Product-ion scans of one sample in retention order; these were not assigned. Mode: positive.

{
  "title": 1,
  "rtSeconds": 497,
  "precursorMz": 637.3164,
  "peakList": {"147.1202": 8,"239.0521": 5,"337.0308": 28,"393.0941": 37,"394.0971": 7,"469.1273": 7,"525.1891": 32,"526.1937": 9,"581.2535": 100,"582.2568": 32,"583.2586": 6,"637.3164": 40}
}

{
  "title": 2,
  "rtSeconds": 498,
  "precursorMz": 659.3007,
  "peakList": {"133.0875": 2,"177.1084": 2,"337.1068": 1,"583.2536": 2,"601.3223": 2,"639.3193": 2,"656.4362": 2,"657.4702": 16,"659.2990": 100}
}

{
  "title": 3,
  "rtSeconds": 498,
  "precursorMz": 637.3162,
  "peakList": {"147.1195": 9,"239.0528": 5,"337.0297": 30,"393.0940": 40,"394.0974": 7,"469.1261": 6,"525.1900": 32,"526.1927": 10,"581.2531": 100,"582.2545": 32,"583.2564": 6,"637.3159": 37}
}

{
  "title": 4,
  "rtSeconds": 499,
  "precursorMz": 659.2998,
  "peakList": {"89.0623": 9,"133.0886": 15,"337.1155": 10,"365.1465": 7,"451.3325": 5,"656.4107": 8,"656.4623": 5,"657.4673": 43,"659.2999": 100}
}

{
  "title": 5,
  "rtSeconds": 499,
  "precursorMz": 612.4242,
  "peakList": {"117.0918": 3,"133.0893": 1,"149.0623": 1,"175.1390": 2,"180.9934": 2,"186.1281": 1,"233.1825": 1,"269.1440": 1,"313.2017": 1,"315.1029": 1,"337.1075": 1,"561.2401": 1,"609.3656": 2,"609.4140": 3,"609.9221": 2,"610.3690": 2,"610.4225": 1,"612.4265": 100}
}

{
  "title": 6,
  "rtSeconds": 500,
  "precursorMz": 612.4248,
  "peakList": {"117.0929": 2,"175.1369": 1,"180.9918": 2,"186.1262": 1,"233.1756": 2,"269.1423": 1,"283.2669": 1,"284.2706": 1,"315.1039": 2,"331.0956": 1,"371.2438": 1,"389.1772": 1,"389.2600": 2,"429.2885": 1,"609.3375": 1,"609.4230": 3,"609.9109": 2,"612.4258": 100}
}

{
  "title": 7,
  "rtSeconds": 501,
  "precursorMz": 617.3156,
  "peakList": {"179.0716": 12,"259.0394": 12,"269.1424": 26,"315.1035": 25,"389.1762": 10,"393.9767": 16,"413.9813": 13,"415.9775": 9,"455.9955": 16,"476.0030": 21,"477.9980": 38,"540.0155": 93,"558.0258": 36,"561.2518": 9,"613.9308": 18,"614.4361": 11,"615.4430": 10,"617.3195": 100}
}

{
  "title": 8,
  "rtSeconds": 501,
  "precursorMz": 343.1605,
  "peakList": {"105.0351": 96,"106.0379": 9,"149.0604": 5,"163.0791": 100,"164.0828": 13}
}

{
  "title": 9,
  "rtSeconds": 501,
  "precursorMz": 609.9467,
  "peakList": {"115.0786": 37,"117.0928": 100,"157.1073": 27,"157.1246": 33,"175.1366": 43,"180.9933": 40,"215.1294": 33,"233.1780": 40,"255.1584": 38,"265.1274": 31,"283.2678": 97,"284.2797": 28,"371.2357": 22,"389.2562": 40,"447.2999": 35,"487.3321": 26,"607.4274": 33,"608.4056": 60}
}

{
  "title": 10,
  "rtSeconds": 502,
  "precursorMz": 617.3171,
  "peakList": {"179.0706": 11,"269.1405": 23,"315.1031": 33,"331.9609": 10,"389.1753": 11,"393.9771": 23,"413.9832": 15,"415.9816": 15,"455.9944": 20,"475.9987": 26,"477.9969": 38,"540.0135": 88,"558.0257": 32,"561.2496": 12,"613.9273": 28,"614.4319": 14,"615.4523": 10,"617.3167": 100}
}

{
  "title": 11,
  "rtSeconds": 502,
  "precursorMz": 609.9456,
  "peakList": {"117.0934": 70,"157.1053": 24,"157.1296": 25,"175.1354": 100,"180.9925": 34,"186.1280": 27,"233.1782": 30,"255.1628": 26,"283.2662": 53,"313.2029": 31,"331.2151": 27,"337.1130": 31,"389.2600": 40,"447.3035": 39,"505.3454": 36,"563.3955": 34,"607.4212": 34,"608.4227": 31}
}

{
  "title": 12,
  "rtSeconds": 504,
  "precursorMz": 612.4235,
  "peakList": {"99.0814": 1,"117.0933": 2,"175.1359": 2,"269.1408": 1,"315.1014": 1,"331.2194": 1,"389.1839": 1,"389.2567": 2,"447.2972": 2,"505.3412": 1,"563.3851": 1,"609.3470": 1,"609.4190": 2,"609.8565": 1,"609.9105": 1,"610.3638": 1,"610.4191": 1,"612.4240": 100}
}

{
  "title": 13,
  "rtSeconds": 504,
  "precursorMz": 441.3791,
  "peakList": {"95.0869": 38,"109.1002": 43,"121.1023": 89,"123.1190": 52,"135.1164": 40,"137.1355": 64,"145.1055": 38,"149.1348": 76,"161.1352": 38,"175.1501": 52,"189.1709": 45,"315.1056": 38,"405.3579": 40,"423.3711": 45,"438.5106": 80,"439.3281": 100,"439.5095": 46,"441.3726": 47}
}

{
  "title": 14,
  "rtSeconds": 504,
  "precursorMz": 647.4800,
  "peakList": {"337.1105": 100,"338.1134": 9,"647.4808": 34}
}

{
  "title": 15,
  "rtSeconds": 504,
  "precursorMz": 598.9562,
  "peakList": {"115.0765": 50,"117.0932": 100,"157.1223": 26,"175.1364": 92,"177.1161": 34,"180.9938": 23,"233.1773": 36,"255.1596": 23,"313.2027": 41,"315.1007": 63,"331.2119": 36,"371.2475": 25,"389.2551": 74,"429.2905": 27,"447.3000": 70,"505.3405": 61,"563.3879": 60,"597.4005": 25}
}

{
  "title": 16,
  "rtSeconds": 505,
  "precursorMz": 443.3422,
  "peakList": {"107.0880": 4,"109.1037": 5,"121.1033": 5,"123.1200": 5,"137.1356": 4,"147.1202": 4,"179.0715": 9,"205.1982": 5,"259.0390": 8,"315.1003": 5,"371.1682": 6,"389.1758": 7,"441.3365": 9,"443.3415": 100}
}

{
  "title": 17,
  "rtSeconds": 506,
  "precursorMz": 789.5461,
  "peakList": {"89.0617": 2,"184.0740": 2,"309.2866": 3,"310.2905": 3,"337.1100": 6,"365.1440": 7,"445.2384": 6,"475.3259": 4,"476.3401": 2,"551.3348": 2,"786.4569": 2,"786.5814": 2,"787.4485": 2,"787.5388": 2,"789.5450": 100}
}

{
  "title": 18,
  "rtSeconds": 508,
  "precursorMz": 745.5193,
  "peakList": {"184.0777": 2,"309.2841": 3,"310.2867": 2,"337.1078": 2,"742.4955": 1,"743.4271": 1,"743.5001": 3,"743.9250": 1,"745.5180": 100}
}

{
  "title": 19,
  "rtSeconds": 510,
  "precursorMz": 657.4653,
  "peakList": {"309.2838": 1,"310.2846": 4,"337.1101": 3,"338.1112": 1,"339.1082": 2,"340.1220": 2,"655.4354": 2,"655.4759": 2,"657.4632": 100}
}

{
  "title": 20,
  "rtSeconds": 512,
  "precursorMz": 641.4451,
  "peakList": {"117.0912": 3,"131.0712": 1,"149.0626": 1,"157.1252": 1,"175.1369": 2,"233.1788": 1,"313.2066": 2,"325.2023": 3,"331.2159": 1,"337.1103": 4,"389.2586": 2,"447.3073": 1,"505.3412": 1,"621.4221": 1,"638.4437": 2,"638.9261": 2,"639.4343": 3,"641.4463": 100}
}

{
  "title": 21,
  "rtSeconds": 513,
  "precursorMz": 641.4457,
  "peakList": {"115.0771": 1,"117.0944": 2,"175.1351": 2,"233.1792": 1,"291.2240": 1,"313.2030": 1,"325.2037": 3,"331.2126": 1,"337.1099": 2,"389.2615": 1,"447.3053": 1,"505.3384": 1,"506.3499": 1,"563.3840": 1,"638.4164": 1,"638.9398": 1,"639.4084": 2,"641.4457": 100}
}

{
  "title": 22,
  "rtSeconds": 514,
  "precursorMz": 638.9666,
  "peakList": {"115.0770": 46,"117.0928": 100,"133.0870": 17,"157.1047": 24,"157.1252": 20,"175.1347": 68,"233.1776": 26,"291.2206": 33,"305.1641": 17,"313.1991": 20,"325.2049": 44,"337.1118": 45,"389.2558": 34,"447.2963": 33,"505.3376": 30,"563.3831": 37,"621.4245": 20,"637.3929": 20}
}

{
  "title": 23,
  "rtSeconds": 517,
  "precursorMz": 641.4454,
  "peakList": {"117.0933": 2,"118.0958": 1,"175.1367": 2,"233.1790": 1,"305.1639": 1,"313.2068": 1,"325.2064": 1,"331.2149": 1,"337.1057": 1,"389.2561": 2,"447.2971": 2,"505.3407": 2,"506.3468": 1,"563.3822": 1,"621.4323": 1,"638.4291": 1,"639.4360": 1,"641.4453": 100}
}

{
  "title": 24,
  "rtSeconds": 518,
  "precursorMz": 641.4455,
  "peakList": {"115.0779": 1,"117.0926": 3,"175.1361": 1,"215.1492": 1,"233.1837": 1,"305.1623": 1,"325.2072": 2,"331.2107": 1,"337.1098": 1,"371.2505": 1,"389.2578": 2,"447.3000": 2,"505.3452": 1,"563.3788": 1,"621.4230": 1,"639.4097": 1,"639.9022": 1,"641.4444": 100}
}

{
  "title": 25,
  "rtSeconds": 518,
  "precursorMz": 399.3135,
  "peakList": {"109.1028": 23,"110.1064": 4,"116.9800": 4,"397.3016": 5,"399.3156": 100}
}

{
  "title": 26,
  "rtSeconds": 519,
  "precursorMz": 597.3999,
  "peakList": {"87.0434": 5,"261.1345": 9,"315.0978": 4,"337.1173": 9,"574.3948": 13,"574.8987": 8,"595.3599": 7,"595.4073": 4,"595.8831": 4,"597.3992": 100}
}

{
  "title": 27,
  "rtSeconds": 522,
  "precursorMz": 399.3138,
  "peakList": {"109.1037": 51,"397.2982": 4,"399.3151": 100}
}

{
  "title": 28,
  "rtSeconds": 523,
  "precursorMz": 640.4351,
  "peakList": {"115.0768": 5,"133.0877": 3,"157.1267": 2,"175.1357": 1,"177.1163": 2,"185.1172": 1,"199.1391": 3,"325.2049": 4,"326.2061": 1,"337.1126": 6,"338.1154": 2,"387.2389": 1,"389.2554": 1,"445.2883": 2,"637.4030": 2,"637.4738": 2,"638.4388": 2,"640.4370": 100}
}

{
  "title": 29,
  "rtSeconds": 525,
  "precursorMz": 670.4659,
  "peakList": {"81.0337": 1,"117.0917": 2,"175.1364": 4,"233.1789": 2,"313.2050": 1,"337.1131": 2,"365.1417": 2,"389.2508": 1,"429.2898": 1,"447.3020": 2,"505.3454": 2,"563.3790": 1,"621.4186": 1,"667.4001": 1,"667.5197": 2,"668.4618": 1,"668.5262": 2,"670.4666": 100}
}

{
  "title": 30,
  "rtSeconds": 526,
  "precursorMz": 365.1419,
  "peakList": {"105.0358": 6,"149.0240": 3,"243.1015": 10,"365.1427": 100}
}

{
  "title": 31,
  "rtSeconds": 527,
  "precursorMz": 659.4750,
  "peakList": {"81.0332": 13,"117.0924": 100,"157.1049": 14,"157.1252": 15,"175.1365": 64,"233.1773": 28,"255.1589": 23,"313.2061": 21,"331.2160": 25,"371.2482": 16,"389.2594": 54,"429.2867": 15,"447.3007": 59,"505.3402": 56,"563.3870": 35,"564.3905": 14,"621.4255": 27,"657.4980": 15}
}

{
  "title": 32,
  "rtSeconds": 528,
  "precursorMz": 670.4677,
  "peakList": {"117.0928": 2,"157.1061": 1,"175.1360": 2,"186.1276": 1,"233.1766": 1,"313.2004": 1,"331.2147": 1,"337.1101": 1,"389.2563": 2,"447.3001": 2,"505.3433": 2,"563.3837": 1,"621.4299": 1,"667.9548": 1,"670.4670": 100}
}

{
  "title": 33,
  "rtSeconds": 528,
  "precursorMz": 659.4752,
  "peakList": {"99.0812": 23,"115.0778": 21,"117.0933": 100,"157.1085": 21,"157.1237": 22,"175.1356": 75,"233.1793": 31,"291.2201": 16,"313.2037": 30,"331.2115": 26,"371.2459": 18,"389.2580": 68,"447.2999": 77,"505.3420": 53,"563.3845": 50,"564.3853": 17,"621.4272": 37,"657.4976": 16}
}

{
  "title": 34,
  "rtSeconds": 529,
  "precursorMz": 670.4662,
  "peakList": {"115.0777": 1,"117.0933": 3,"157.1069": 1,"175.1362": 1,"186.1288": 1,"233.1780": 1,"313.2023": 1,"331.2126": 1,"389.2567": 2,"407.2096": 1,"447.3000": 3,"448.3076": 1,"505.3426": 2,"506.3446": 1,"563.3826": 1,"621.4255": 1,"622.4288": 1,"670.4672": 100}
}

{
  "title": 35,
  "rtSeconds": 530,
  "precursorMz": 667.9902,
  "peakList": {"115.0784": 37,"117.0928": 77,"157.1060": 51,"157.1231": 27,"175.1358": 72,"186.1280": 25,"233.1772": 34,"291.2198": 19,"313.2015": 29,"331.2116": 26,"365.1381": 19,"389.2568": 100,"390.2651": 18,"429.2888": 18,"447.3012": 64,"505.3425": 57,"563.3849": 37,"621.4247": 55}
}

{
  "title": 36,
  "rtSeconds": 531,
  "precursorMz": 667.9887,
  "peakList": {"115.0772": 51,"117.0932": 100,"157.1248": 21,"175.1351": 50,"233.1795": 34,"313.2023": 31,"337.1101": 32,"371.2441": 19,"389.2574": 61,"447.2991": 70,"448.2983": 21,"505.3391": 49,"506.3438": 22,"563.3876": 36,"621.4220": 38,"622.4269": 18,"664.4701": 27,"665.4886": 22}
}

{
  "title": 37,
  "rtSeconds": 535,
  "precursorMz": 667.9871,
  "peakList": {"99.0804": 24,"115.0778": 100,"143.1082": 22,"175.1353": 34,"185.1236": 26,"197.0110": 41,"325.1988": 31,"337.1116": 28,"365.1418": 36,"387.2385": 37,"505.3381": 29,"563.3762": 30,"619.4155": 39,"619.9117": 23,"621.4214": 32,"664.4617": 31,"665.4980": 47,"666.4378": 29}
}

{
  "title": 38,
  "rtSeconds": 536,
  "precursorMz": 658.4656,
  "peakList": {"99.0826": 8,"115.0764": 72,"117.0918": 12,"157.1259": 10,"175.1272": 7,"311.1879": 17,"329.1973": 10,"365.1485": 7,"387.2377": 15,"389.2568": 8,"445.2853": 22,"505.3411": 9,"561.3719": 11,"619.4050": 8,"655.4402": 100,"655.9421": 83,"656.4485": 33,"656.9518": 9}
}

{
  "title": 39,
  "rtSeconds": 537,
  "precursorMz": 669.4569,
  "peakList": {"89.0626": 2,"97.0687": 2,"115.0770": 5,"117.0917": 4,"143.1123": 3,"169.0136": 2,"197.0090": 3,"271.0892": 2,"337.1068": 6,"365.1434": 3,"619.4128": 2,"666.5080": 3,"666.7406": 3,"667.0853": 2,"667.4496": 5,"667.9564": 2,"669.4562": 100}
}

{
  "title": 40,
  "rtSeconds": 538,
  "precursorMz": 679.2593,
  "peakList": {"117.0919": 5,"175.1346": 5,"337.1091": 47,"338.1125": 9,"365.1409": 100,"366.1444": 19}
}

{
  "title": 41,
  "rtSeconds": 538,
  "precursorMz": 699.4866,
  "peakList": {"115.0773": 1,"117.0932": 4,"157.1079": 1,"175.1373": 3,"184.0754": 6,"186.1258": 1,"233.1781": 2,"331.2137": 1,"337.1077": 1,"371.2393": 1,"389.2551": 2,"447.2991": 2,"505.3410": 1,"506.3454": 1,"563.3865": 2,"621.4243": 1,"679.4689": 1,"699.4870": 100}
}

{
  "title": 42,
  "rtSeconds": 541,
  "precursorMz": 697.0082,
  "peakList": {"115.0762": 25,"117.0934": 100,"157.1075": 59,"157.1230": 48,"175.1360": 84,"186.1258": 43,"215.1491": 34,"233.1776": 47,"291.2206": 25,"313.2039": 46,"331.2135": 30,"371.2454": 24,"389.2546": 79,"447.2976": 94,"505.3416": 71,"563.3838": 69,"621.4255": 55,"679.4657": 34}
}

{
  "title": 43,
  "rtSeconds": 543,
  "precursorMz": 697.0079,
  "peakList": {"99.0821": 25,"115.0760": 21,"117.0926": 100,"157.1053": 33,"157.1240": 22,"175.1348": 55,"186.1266": 36,"233.1761": 17,"255.1595": 17,"313.2023": 21,"331.2115": 29,"389.2556": 68,"447.2966": 73,"505.3398": 83,"563.3837": 54,"621.4225": 58,"622.4295": 18,"679.4675": 40}
}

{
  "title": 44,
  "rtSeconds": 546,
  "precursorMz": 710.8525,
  "peakList": {"99.0820": 7,"108.0869": 16,"115.0762": 6,"117.0920": 22,"137.1088": 9,"157.1269": 7,"175.1349": 15,"195.1515": 5,"233.1792": 5,"337.1103": 16,"365.1414": 100,"366.1441": 36,"367.1468": 7,"389.2599": 7,"505.3369": 5,"621.4211": 5,"707.4939": 8,"708.4960": 8}
}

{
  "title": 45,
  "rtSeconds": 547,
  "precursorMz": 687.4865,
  "peakList": {"115.0766": 56,"117.0936": 15,"173.1220": 8,"175.1354": 10,"233.1774": 8,"311.1883": 8,"337.1106": 7,"369.2280": 9,"387.2415": 15,"445.2802": 12,"447.2986": 10,"503.3250": 11,"505.3390": 10,"561.3679": 8,"684.4617": 100,"684.9647": 77,"685.4669": 44,"685.9680": 8}
}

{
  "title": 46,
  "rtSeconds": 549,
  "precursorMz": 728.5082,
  "peakList": {"117.0928": 4,"175.1352": 3,"184.0771": 2,"186.1271": 1,"233.1778": 2,"389.2557": 3,"447.3067": 2,"505.3389": 3,"563.3863": 2,"621.4270": 2,"724.9755": 3,"725.5072": 23,"725.8408": 24,"725.9854": 2,"726.1752": 15,"726.5110": 10,"726.8503": 2,"728.5077": 100}
}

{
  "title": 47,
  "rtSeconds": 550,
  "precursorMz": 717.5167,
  "peakList": {"117.0926": 100,"157.1063": 32,"157.1233": 28,"175.1348": 95,"186.1273": 27,"233.1761": 60,"313.2019": 43,"331.2134": 27,"371.2424": 21,"389.2562": 66,"390.2575": 22,"447.2950": 75,"467.3152": 25,"496.3339": 22,"505.3399": 49,"563.3821": 38,"621.4255": 52,"679.4663": 42}
}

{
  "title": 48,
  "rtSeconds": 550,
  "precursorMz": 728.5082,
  "peakList": {"117.0926": 4,"157.1058": 2,"175.1353": 3,"184.0748": 1,"233.1785": 1,"389.2565": 3,"447.3003": 3,"505.3429": 2,"563.3818": 2,"621.4250": 2,"679.4691": 2,"724.9762": 2,"725.5071": 10,"725.8391": 9,"726.1750": 9,"726.5085": 3,"726.8365": 1,"728.5074": 100}
}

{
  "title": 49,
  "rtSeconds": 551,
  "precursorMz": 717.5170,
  "peakList": {"99.0823": 25,"108.0873": 18,"115.0775": 24,"117.0927": 100,"157.1069": 23,"157.1234": 22,"175.1357": 69,"186.1271": 36,"233.1766": 35,"313.2038": 37,"331.2123": 28,"389.2554": 80,"447.2978": 81,"505.3412": 62,"506.3418": 19,"563.3832": 50,"621.4211": 47,"679.4703": 32}
}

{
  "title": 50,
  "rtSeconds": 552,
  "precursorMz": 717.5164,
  "peakList": {"99.0821": 26,"115.0769": 22,"117.0923": 100,"157.1065": 30,"157.1238": 33,"175.1351": 65,"186.1263": 29,"233.1777": 43,"313.2038": 29,"331.2137": 29,"389.2561": 75,"447.2982": 91,"448.3006": 19,"505.3409": 75,"506.3448": 20,"563.3832": 44,"621.4236": 50,"679.4681": 40}
}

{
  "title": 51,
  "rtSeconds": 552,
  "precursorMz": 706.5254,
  "peakList": {"87.0450": 38,"99.0813": 26,"101.0968": 12,"108.0880": 54,"115.0770": 35,"117.0923": 73,"118.0977": 8,"137.1096": 22,"157.1248": 34,"166.1302": 13,"175.1359": 55,"184.0758": 48,"233.1771": 27,"337.1088": 11,"365.1408": 100,"366.1440": 20,"702.9586": 8,"703.4639": 9}
}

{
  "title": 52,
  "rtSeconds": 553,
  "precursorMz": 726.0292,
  "peakList": {"117.0927": 100,"157.1062": 55,"157.1254": 34,"175.1354": 69,"186.1264": 67,"233.1783": 46,"313.2044": 36,"331.2175": 30,"389.2570": 88,"447.2991": 98,"448.3018": 24,"505.3387": 85,"563.3840": 66,"564.3875": 24,"621.4232": 69,"622.4288": 27,"679.4676": 54,"724.4767": 26}
}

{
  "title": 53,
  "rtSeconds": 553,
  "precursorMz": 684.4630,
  "peakList": {"87.0456": 4,"115.0781": 2,"157.1234": 2,"337.1085": 4,"338.1124": 7,"339.1128": 5,"365.1410": 7,"366.1421": 9,"367.1486": 8,"447.2986": 3,"475.2918": 2,"621.4210": 2,"661.4612": 6,"661.9623": 5,"662.4636": 3,"680.9485": 4,"681.4551": 4,"684.4615": 100}
}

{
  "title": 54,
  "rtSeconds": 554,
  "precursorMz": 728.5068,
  "peakList": {"117.0925": 3,"157.1062": 1,"175.1349": 2,"186.1278": 1,"313.2023": 1,"331.2132": 1,"389.2575": 3,"447.2981": 3,"505.3418": 3,"563.3845": 2,"564.3863": 1,"621.4258": 2,"679.4692": 1,"725.5075": 5,"725.8438": 6,"726.1771": 4,"726.5092": 2,"728.5074": 100}
}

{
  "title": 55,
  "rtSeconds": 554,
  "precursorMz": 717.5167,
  "peakList": {"99.0815": 23,"115.0770": 32,"117.0926": 100,"157.1066": 36,"157.1224": 27,"175.1352": 72,"186.1266": 33,"233.1777": 40,"313.2007": 31,"331.2128": 27,"371.2455": 22,"389.2560": 90,"447.2978": 94,"505.3403": 75,"506.3442": 19,"563.3857": 58,"621.4272": 58,"679.4673": 47}
}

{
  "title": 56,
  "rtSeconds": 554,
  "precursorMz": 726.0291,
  "peakList": {"115.0765": 23,"117.0926": 100,"157.1064": 46,"175.1356": 62,"186.1263": 48,"233.1782": 48,"313.2031": 28,"331.2132": 31,"337.1076": 26,"371.2452": 28,"389.2578": 75,"447.2977": 99,"448.3002": 23,"505.3418": 78,"563.3831": 66,"621.4260": 60,"622.4235": 23,"679.4672": 48}
}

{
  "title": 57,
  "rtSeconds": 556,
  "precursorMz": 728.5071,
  "peakList": {"115.0774": 1,"117.0919": 3,"157.1064": 2,"175.1354": 3,"186.1275": 1,"337.1086": 2,"389.2561": 2,"447.2976": 2,"505.3397": 3,"563.3828": 3,"621.4232": 2,"679.4670": 1,"725.5085": 7,"725.8419": 8,"726.1753": 7,"726.5115": 4,"726.8460": 1,"728.5071": 100}
}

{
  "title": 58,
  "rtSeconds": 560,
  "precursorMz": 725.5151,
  "peakList": {"115.0774": 14,"117.0917": 21,"157.1064": 10,"186.1256": 8,"233.1766": 8,"337.1100": 9,"361.2793": 18,"389.2557": 13,"409.2699": 8,"447.2973": 11,"496.3370": 7,"505.3409": 12,"554.3723": 6,"563.3793": 9,"621.4253": 10,"679.4646": 9,"723.4025": 8,"725.5067": 100}
}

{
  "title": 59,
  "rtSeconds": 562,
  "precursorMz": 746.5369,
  "peakList": {"117.0924": 100,"157.1077": 35,"157.1231": 41,"175.1351": 82,"186.1262": 35,"233.1778": 51,"313.2021": 28,"331.2151": 28,"389.2553": 84,"447.2982": 96,"448.3015": 28,"505.3390": 76,"563.3832": 56,"564.3904": 24,"621.4252": 60,"679.4656": 48,"680.4687": 27,"737.5110": 30}
}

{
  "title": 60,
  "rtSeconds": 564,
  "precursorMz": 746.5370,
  "peakList": {"115.0769": 28,"117.0926": 100,"157.1060": 35,"157.1235": 31,"175.1357": 79,"186.1267": 31,"233.1772": 47,"313.2014": 23,"331.2135": 30,"389.2554": 67,"447.2958": 78,"448.3014": 24,"505.3403": 65,"506.3430": 24,"563.3801": 57,"621.4240": 49,"679.4658": 41,"737.5082": 32}
}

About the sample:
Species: Homo sapiens
Acquired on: maXis
Preparation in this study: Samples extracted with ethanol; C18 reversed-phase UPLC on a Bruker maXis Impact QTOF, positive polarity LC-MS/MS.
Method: C18 RP-UPLC maXis Impact positive mode
Material: oral cavity swab
Clinical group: healthy late preterm infant
Repository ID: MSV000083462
